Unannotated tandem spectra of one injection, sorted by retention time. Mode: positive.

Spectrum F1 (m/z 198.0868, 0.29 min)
<mz>139.0155 113.0002 110.0734 86.0970 198.0855 152.0681 155.0809 153.0650 154.0571 112.0497 184.0739</mz>
<intensity>1.00 0.66 0.15 0.09 0.08 0.07 0.06 0.06 0.06 0.06 0.05</intensity>

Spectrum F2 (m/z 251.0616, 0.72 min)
<mz>234.9514 216.9386 198.9313 84.0849 219.0268 174.9856 143.0027</mz>
<intensity>1.00 0.33 0.18 0.06 0.06 0.05 0.05</intensity>

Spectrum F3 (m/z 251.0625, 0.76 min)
<mz>234.9518 198.9292 216.9398 192.0534 136.0739</mz>
<intensity>1.00 0.18 0.15 0.06 0.05</intensity>

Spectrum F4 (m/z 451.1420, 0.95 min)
<mz>451.1412 159.0294 414.8647 449.1944</mz>
<intensity>1.00 0.07 0.06 0.05</intensity>

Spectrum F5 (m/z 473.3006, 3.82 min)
<mz>215.1395 86.0983 243.1358 231.1723 297.1139 201.1248 197.1287 229.1571 114.1037 229.1181 102.0565 255.1046 315.1239 120.0816 244.1380 110.0736 136.0770 159.0930 118.0881 129.1032 216.1423 185.1653</mz>
<intensity>1.00 0.77 0.74 0.28 0.22 0.18 0.16 0.16 0.15 0.14 0.13 0.13 0.13 0.11 0.11 0.10 0.09 0.08 0.08 0.07 0.07 0.06</intensity>

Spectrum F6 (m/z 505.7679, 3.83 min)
<mz>120.0823 373.2108 86.0975 136.0768 215.1421 229.1572 267.1507 121.0852 277.1207 199.1102 201.1234 147.1137 227.1049 276.1593 129.1053 474.2583 258.1471 159.0916 70.0685 110.0721 197.1284 243.1360</mz>
<intensity>1.00 0.27 0.19 0.18 0.17 0.17 0.14 0.13 0.12 0.12 0.11 0.11 0.10 0.10 0.09 0.09 0.09 0.09 0.07 0.07 0.07 0.07</intensity>

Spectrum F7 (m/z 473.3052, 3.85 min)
<mz>86.0990 215.1421 243.1374 231.1732 197.1307 201.1281 120.0825 110.0740 102.0564 185.1700 229.1596 136.0775 118.0888 229.1201 297.1181 70.0683 187.1491 183.1162 132.1026 216.1451 315.1259 368.1633</mz>
<intensity>1.00 0.96 0.73 0.33 0.23 0.23 0.21 0.18 0.17 0.15 0.15 0.13 0.12 0.12 0.10 0.10 0.10 0.09 0.09 0.09 0.09 0.08</intensity>

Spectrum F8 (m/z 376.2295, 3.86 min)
<mz>217.1400 172.1182 120.0831 86.0991 229.1577 104.0550 70.0686 230.1628 219.1379 218.1436 110.0737 245.1357 159.0941 245.1894 188.0754 132.1037 279.1783 121.0853 174.1136 216.1178 169.1350 173.1222</mz>
<intensity>1.00 0.74 0.71 0.41 0.33 0.24 0.19 0.11 0.09 0.09 0.09 0.08 0.08 0.08 0.07 0.07 0.07 0.07 0.06 0.06 0.06 0.05</intensity>

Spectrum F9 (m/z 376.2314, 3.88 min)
<mz>217.1396 172.1185 120.0830 86.0989 104.0550 245.1889 70.0685 169.1355 173.1212 229.1554 218.1434 124.1141 245.1342 132.0504 219.1401 110.0746 132.1026</mz>
<intensity>1.00 0.94 0.35 0.33 0.30 0.17 0.12 0.11 0.10 0.10 0.10 0.08 0.07 0.07 0.06 0.05 0.04</intensity>

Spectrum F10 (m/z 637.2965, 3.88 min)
<mz>452.2242 311.1436 453.2279 478.2048 619.2859 166.0884 339.1385 337.1227 338.1299 313.1572 312.1503 620.2903 307.1688 479.2090 164.0740 313.1237 593.3057 287.1425 140.0727 357.1487 120.0826 480.2136</mz>
<intensity>1.00 0.45 0.35 0.32 0.28 0.22 0.20 0.18 0.16 0.15 0.15 0.12 0.12 0.12 0.11 0.10 0.10 0.10 0.09 0.07 0.06 0.06</intensity>

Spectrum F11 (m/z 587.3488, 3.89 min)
<mz>200.1424 228.1369 357.1823 215.1415 243.1363 86.0999 201.1428 358.1860 470.2738 183.1149 229.1391 141.1049 155.1206 120.0829 360.2203 340.1562 197.1304 159.0930 231.1730 298.1431 110.0731 118.0894</mz>
<intensity>1.00 0.74 0.63 0.30 0.25 0.24 0.15 0.14 0.11 0.11 0.11 0.11 0.10 0.10 0.09 0.09 0.08 0.08 0.08 0.07 0.07 0.07</intensity>

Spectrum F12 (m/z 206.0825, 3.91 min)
<mz>131.0498 103.0554 104.0590 105.0466 132.0546 174.9838</mz>
<intensity>1.00 1.00 0.12 0.07 0.06 0.05</intensity>

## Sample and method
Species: Mus musculus
MS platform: maXis
Study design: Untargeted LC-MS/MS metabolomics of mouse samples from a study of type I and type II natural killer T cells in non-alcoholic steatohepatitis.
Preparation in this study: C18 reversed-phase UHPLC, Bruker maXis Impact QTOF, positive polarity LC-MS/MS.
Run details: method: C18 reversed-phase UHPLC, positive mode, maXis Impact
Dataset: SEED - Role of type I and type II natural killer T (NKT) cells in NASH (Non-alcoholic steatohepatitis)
